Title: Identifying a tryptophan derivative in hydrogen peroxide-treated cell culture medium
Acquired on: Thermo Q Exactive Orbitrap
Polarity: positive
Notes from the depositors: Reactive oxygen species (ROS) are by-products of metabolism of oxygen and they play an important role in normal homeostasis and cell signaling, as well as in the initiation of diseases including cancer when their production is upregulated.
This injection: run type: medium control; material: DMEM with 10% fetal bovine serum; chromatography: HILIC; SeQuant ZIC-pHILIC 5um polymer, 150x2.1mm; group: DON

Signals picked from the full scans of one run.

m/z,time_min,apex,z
258.610,10.60,2.6e5,-
662.736,10.60,2.5e5,-
434.614,10.60,2.3e5,-
120.041,10.60,2.3e5,-
469.197,10.60,2.2e5,-
553.168,10.60,2.1e5,-
240.099,10.60,1.6e5,-
327.140,10.60,1.6e5,-
555.176,10.60,1.5e5,-
321.105,10.60,1.3e5,-
435.611,10.60,1.2e5,-
628.323,10.60,1.1e5,-
353.429,10.60,1.0e5,-
166.026,10.60,9.9e4,-
279.252,10.60,9.7e4,-
904.771,10.60,9.6e4,-
332.561,10.60,9.4e4,-
226.193,10.60,9.2e4,-
71.073,10.60,8.0e4,-
270.093,10.63,1.9e5,-
258.173,10.63,1.6e5,-
258.164,10.63,1.6e5,-
256.974,10.63,1.3e5,-
194.128,10.63,1.1e5,-
904.785,10.63,9.4e4,-
530.691,10.63,9.0e4,-
280.004,10.63,8.3e4,-
115.404,10.63,6.5e4,-
100.530,10.63,4.8e4,-
347.602,10.65,2.9e5,-
468.165,10.65,2.6e5,-
385.153,10.65,2.4e5,-
406.135,10.65,1.8e5,-
240.099,10.65,1.2e5,-
258.400,10.65,1.2e5,-
461.620,10.65,1.1e5,-
257.819,10.65,1.1e5,-
628.315,10.65,9.2e4,-
104.088,10.65,9.0e4,-
545.180,10.65,8.9e4,-
98.060,10.65,8.6e4,-
460.154,10.65,7.9e4,-
109.714,10.65,7.7e4,-
133.842,10.65,7.3e4,-
115.405,10.65,7.0e4,-
88.357,10.65,6.9e4,-
78.267,10.65,5.1e4,-
78.068,10.68,3.0e5,-
339.614,10.68,2.3e5,-
398.645,10.68,1.7e5,-
161.092,10.68,1.4e5,-
171.168,10.68,1.4e5,-
84.045,10.68,1.4e5,-
124.073,10.68,1.3e5,-
121.063,10.68,1.2e5,-
664.115,10.68,9.0e4,-
384.065,10.68,8.0e4,-
67.190,10.68,8.0e4,-
491.178,10.71,2.2e5,-
208.061,10.71,1.5e5,-
399.136,10.71,1.0e5,-
415.114,10.71,6.5e4,-
100.564,10.74,2.2e5,-
132.159,10.74,2.1e5,-
119.994,10.74,1.3e5,-
238.563,10.74,1.1e5,-
74.049,10.74,3.5e4,-
114.066,10.77,3.1e5,-
102.128,10.77,2.8e5,-
164.029,10.77,1.5e5,-
84.058,10.77,9.9e4,-
212.039,10.77,8.9e4,-
235.080,10.77,7.3e4,-
133.108,10.79,6.0e4,-
124.041,10.79,5.6e4,-
378.115,10.79,5.5e4,-
127.039,10.79,4.4e4,-
113.071,10.79,3.8e4,-
518.138,10.79,2.8e4,-
384.118,10.81,6.0e4,-
93.058,10.81,5.5e4,-
233.062,10.81,4.7e4,-
338.340,10.81,4.3e4,-
165.127,10.84,3.2e5,-
156.042,10.84,3.0e5,1
165.051,10.84,2.2e5,-
90.040,10.84,6.4e4,-
136.062,10.84,6.0e4,-
94.046,10.84,5.9e4,-
110.051,10.84,4.8e4,-
265.007,10.84,4.4e4,-
128.954,10.84,4.4e4,-
135.088,10.84,3.8e4,-
91.037,10.84,3.7e4,-
166.980,10.84,3.0e4,-
118.057,10.84,3.0e4,-
80.948,10.84,2.9e4,-
167.033,10.86,2.0e5,-
134.083,10.86,8.7e4,-
111.056,10.86,8.2e4,-
260.052,10.86,7.2e4,-
243.026,10.86,4.2e4,-
236.148,10.86,3.6e4,-
209.051,10.86,3.4e4,-
122.084,10.86,3.3e4,-
200.066,10.86,3.0e4,-
150.127,10.86,2.7e4,-
194.032,10.86,2.7e4,-
194.154,10.86,2.7e4,-
157.074,10.88,2.9e5,-
84.058,10.88,2.0e5,-
260.073,10.88,1.9e5,-
89.068,10.88,1.3e5,-
190.049,10.88,1.1e5,-
167.092,10.88,1.1e5,-
112.087,10.88,1.1e5,-
117.076,10.88,1.0e5,-
117.082,10.88,7.0e4,-
210.997,10.88,6.0e4,-
217.129,10.88,4.7e4,-
102.092,10.88,4.2e4,-
200.040,10.88,4.2e4,-
209.077,10.88,3.8e4,-
120.095,10.88,3.0e4,-
241.095,10.88,2.9e4,-
96.067,10.88,2.8e4,-
367.163,10.88,2.7e4,-
139.119,10.88,2.6e4,-
212.150,10.91,1.1e5,-
219.017,10.91,4.3e4,-
277.127,10.91,3.4e4,-
245.082,10.91,3.4e4,-
127.073,10.91,3.2e4,-
100.112,10.93,7.1e4,-
100.056,10.93,6.9e4,-
111.069,10.93,4.2e4,-
158.996,10.93,3.6e4,-
274.124,10.93,3.0e4,-
143.019,10.93,2.9e4,-
294.090,10.93,2.7e4,-
95.061,10.95,3.0e5,1
268.102,10.95,2.1e5,1
238.091,10.95,2.0e5,-
307.025,10.95,2.0e5,-
93.045,10.95,1.5e5,-
290.083,10.95,1.0e5,-
230.095,10.95,9.3e4,-
139.050,10.95,7.3e4,-
118.056,10.95,5.3e4,-
306.029,10.95,5.0e4,-
105.043,10.95,5.0e4,-
166.094,10.95,3.9e4,-
99.056,10.95,3.5e4,-
185.139,10.95,2.7e4,-
302.070,10.97,1.9e5,-
391.101,10.97,1.8e5,-
184.045,10.97,1.1e5,-
399.080,10.97,1.1e5,-
380.106,10.97,5.3e4,-
103.052,10.97,5.3e4,-
339.059,10.97,4.1e4,-
323.081,10.97,3.9e4,-
435.056,10.97,3.6e4,-
277.179,10.97,3.5e4,-
145.014,10.97,2.8e4,-
220.081,10.97,2.7e4,-
118.123,11.00,2.4e5,-
180.086,11.00,2.4e5,-
281.029,11.00,2.0e5,-
290.075,11.00,1.4e5,-
219.026,11.00,1.1e5,-
193.094,11.00,8.6e4,-
335.094,11.00,7.6e4,-
386.145,11.00,7.1e4,-
140.002,11.00,6.8e4,-
276.073,11.00,6.4e4,-
145.985,11.00,6.4e4,-
202.999,11.00,5.0e4,-
301.073,11.00,5.0e4,-
390.104,11.00,4.9e4,-
383.102,11.00,4.9e4,-
75.100,11.00,4.6e4,-
272.109,11.00,4.4e4,-
263.060,11.00,4.3e4,-
160.097,11.00,4.3e4,-
412.112,11.00,3.8e4,-
166.086,11.00,3.8e4,-
110.093,11.00,3.8e4,-
250.091,11.00,3.3e4,-
211.926,11.00,3.2e4,-
166.980,11.00,3.1e4,-
172.152,11.00,3.1e4,-
144.950,11.00,3.0e4,-
220.557,11.00,3.0e4,-
273.576,11.02,1.2e5,-
212.038,11.02,1.1e5,-
181.028,11.02,1.0e5,-
385.002,11.02,8.7e4,-
143.019,11.02,6.6e4,-
200.022,11.02,6.5e4,-
